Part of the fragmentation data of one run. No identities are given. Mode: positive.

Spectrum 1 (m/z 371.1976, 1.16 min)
(59.0624,415);(129.0620,32);(135.1191,30);(145.0951,33);(157.1016,22);(159.0215,58);(185.1292,68);(211.0550,23);
(215.0782,31);(221.1417,21);(275.2834,35);(335.3067,25);(339.2531,19);(371.1987,1000)

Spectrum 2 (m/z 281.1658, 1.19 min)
(121.0299,52);(149.0229,592);(150.0259,881);(151.0274,1000);(206.0871,92);(207.0903,150);(207.1018,56);(263.2410,85);
(281.1658,374)

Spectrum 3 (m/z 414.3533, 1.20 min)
(119.0851,107);(133.0641,96);(135.0795,45);(207.1018,55);(263.1280,193);(397.2016,1000)

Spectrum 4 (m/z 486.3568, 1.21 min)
(59.0627,23);(71.0606,20);(88.1130,312);(273.2591,28);(291.2390,48);(335.2826,23);(391.3562,73);(397.3483,31);
(399.2494,50);(401.2969,25);(405.3765,97);(415.3545,281);(419.3228,51);(423.3873,39);(432.3587,32);(433.3693,339);
(451.2963,27);(451.3279,36);(451.3715,183);(468.3846,27);(469.3907,258);(486.3563,1000)

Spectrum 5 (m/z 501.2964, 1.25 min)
(59.0634,148);(102.1266,13);(420.3038,10);(465.3615,29);(465.3961,14);(484.3694,14);(501.3003,1000)

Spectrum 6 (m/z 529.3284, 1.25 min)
(59.0620,77);(119.0795,25);(184.0786,12);(249.1153,10);(430.3636,6);(458.3709,6);(458.3890,26);(469.1886,26);
(476.3390,13);(476.3720,65);(494.3950,114);(511.2781,20);(512.3032,20);(512.4025,151);(516.3090,21);(529.3270,1000)

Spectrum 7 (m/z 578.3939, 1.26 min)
(184.0724,127);(502.3279,66);(520.3395,1000);(578.3929,155)

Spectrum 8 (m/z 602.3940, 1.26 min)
(184.0724,101);(526.3310,59);(544.3398,1000);(602.3912,186)

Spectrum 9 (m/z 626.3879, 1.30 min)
(184.0726,85);(550.3240,80);(568.3403,1000);(626.3959,127)

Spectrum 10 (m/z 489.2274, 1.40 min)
(59.0628,206);(105.0682,23);(119.0851,32);(120.0878,12);(392.3420,13);(416.2106,48);(416.2361,16);(418.3662,10);
(436.3910,13);(443.3452,9);(454.4008,26);(471.3413,9);(472.2570,11);(472.2791,81);(489.2310,1000)

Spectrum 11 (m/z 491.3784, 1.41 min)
(59.0615,60);(184.0737,43);(223.0503,115);(223.0611,78);(271.2126,48);(335.1756,48);(347.2959,40);(357.2870,66);
(375.1009,73);(375.1164,191);(375.3429,42);(431.1772,1000);(431.2475,65);(455.3560,46);(473.3451,120);(473.3668,356)

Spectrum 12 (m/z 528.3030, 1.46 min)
(59.0630,86);(119.0846,47);(231.1532,43);(279.2308,121);(295.2409,40);(387.2899,1000);(415.2029,55);(469.2675,66);
(475.3654,85);(475.3881,77);(479.3159,70);(493.3796,306);(510.2959,331);(511.4012,297)

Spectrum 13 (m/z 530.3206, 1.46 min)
(104.1065,23);(146.9825,15);(197.1551,12);(203.1753,12);(233.1744,12);(261.2060,12);(263.2375,23);(281.2454,96);
(299.2536,29);(315.2524,12);(317.2697,61);(325.2723,18);(389.2691,178);(459.2428,18);(459.3772,18);(471.2482,230);
(477.3935,37);(483.2490,23);(495.4016,47);(513.4178,41);(518.3163,72);(530.3193,1000)

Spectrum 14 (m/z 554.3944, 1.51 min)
(184.0733,146);(478.3295,73);(496.3410,1000);(554.3951,147)

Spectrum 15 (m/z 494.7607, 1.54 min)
(184.0765,799);(283.2678,289);(413.3571,349);(441.3350,241);(476.3788,1000);(476.4035,125);(477.3552,375)

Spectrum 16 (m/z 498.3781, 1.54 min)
(86.0971,48);(104.1076,218);(105.1100,76);(124.9994,66);(184.0731,1000);(185.0766,501);(186.0780,381);(315.2827,55);
(480.3376,708);(496.7664,56)

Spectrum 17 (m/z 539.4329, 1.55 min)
(279.2261,50);(343.2586,49);(361.2836,60);(371.2913,46);(379.2821,78);(391.3606,121);(392.3591,41);(393.3714,50);
(405.3736,67);(467.3875,98);(485.4067,72);(486.3926,66);(503.4062,405);(504.4098,175);(521.4196,1000);(522.4113,51);
(522.4358,65);(539.4307,448)

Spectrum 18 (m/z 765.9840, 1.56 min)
(459.2476,235);(518.3224,1000);(765.9872,303)

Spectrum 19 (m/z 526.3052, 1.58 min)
(104.1071,104);(177.1166,15);(203.0055,20);(206.0578,27);(214.0280,16);(219.1649,21);(262.0849,18);(279.2440,31);
(327.2044,45);(385.2516,22);(425.1468,23);(427.3519,23);(459.2526,120);(475.2312,101);(483.2521,35);(485.2975,43);
(491.3731,68);(496.7756,19);(509.4038,168);(518.3271,360);(526.3065,1000)

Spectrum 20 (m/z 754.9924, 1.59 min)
(184.0727,58);(459.2488,171);(478.3287,46);(496.3399,713);(518.3218,1000);(754.9933,427)

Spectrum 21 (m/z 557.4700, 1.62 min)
(89.0608,126);(133.0855,259);(134.0883,54);(177.1116,143);(178.1156,63);(328.2036,49);(371.2296,721);(372.2310,1000);
(392.3655,51);(481.3439,44);(498.3441,137);(499.3480,440);(504.4136,232);(521.4304,43);(522.4235,813);(526.3016,61);
(527.3112,86);(540.4293,561)

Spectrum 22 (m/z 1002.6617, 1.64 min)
(496.3400,118);(518.3239,68);(534.2968,20);(991.6740,415);(992.6769,20);(1002.6591,1000)

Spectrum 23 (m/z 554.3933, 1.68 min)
(184.0724,104);(478.3310,69);(496.3414,1000);(554.3946,154)

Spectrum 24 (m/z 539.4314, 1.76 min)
(223.1716,61);(259.0139,147);(345.2750,113);(371.3135,59);(379.2764,59);(392.3579,60);(406.3686,82);(450.3877,65);
(467.4125,66);(468.4093,88);(480.3357,201);(481.3467,642);(485.4115,90);(486.4052,146);(503.3883,91);(503.4125,80);
(504.4126,604);(521.4271,1000);(522.2397,116);(522.4030,90);(522.4315,320);(533.3454,94)

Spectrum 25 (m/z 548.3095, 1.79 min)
(104.1099,14);(125.0009,22);(162.9586,15);(184.0730,306);(489.2184,24);(489.2431,80);(489.2614,17);(530.3533,50);
(531.1893,80);(546.6161,16);(548.3155,1000)

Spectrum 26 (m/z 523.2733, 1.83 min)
(104.1072,213);(105.1106,59);(124.9994,56);(184.0732,1000);(185.0757,270);(340.2957,52);(505.3495,605);(521.6971,50);
(523.2671,43)

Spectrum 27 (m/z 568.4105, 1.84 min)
(184.0731,153);(492.3506,44);(510.3575,1000);(568.4119,198)

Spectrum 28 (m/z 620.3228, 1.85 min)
(104.1060,41);(162.9445,9);(184.0724,101);(236.9886,8);(319.1996,6);(321.2104,21);(342.1988,12);(445.1983,30);
(445.2224,8);(457.1850,10);(457.2054,12);(457.2150,16);(501.2112,11);(501.2331,10);(504.2723,48);(522.3629,7);
(525.8928,8);(560.2930,36);(560.3162,61);(561.3720,7);(579.3920,12);(620.3270,1000)

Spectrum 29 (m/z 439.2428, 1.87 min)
(135.0796,53);(207.1029,81);(263.1278,78);(305.1758,91);(319.1945,1000);(379.2159,220);(379.2471,46);(422.3568,91);
(439.2472,801)

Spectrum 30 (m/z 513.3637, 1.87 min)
(184.0707,75);(185.0747,54);(186.0775,63);(457.1531,978);(478.3912,80);(495.3548,63);(496.4042,114);(513.3629,1000)

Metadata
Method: positive mode QTOF
Run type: pooled QC
Title: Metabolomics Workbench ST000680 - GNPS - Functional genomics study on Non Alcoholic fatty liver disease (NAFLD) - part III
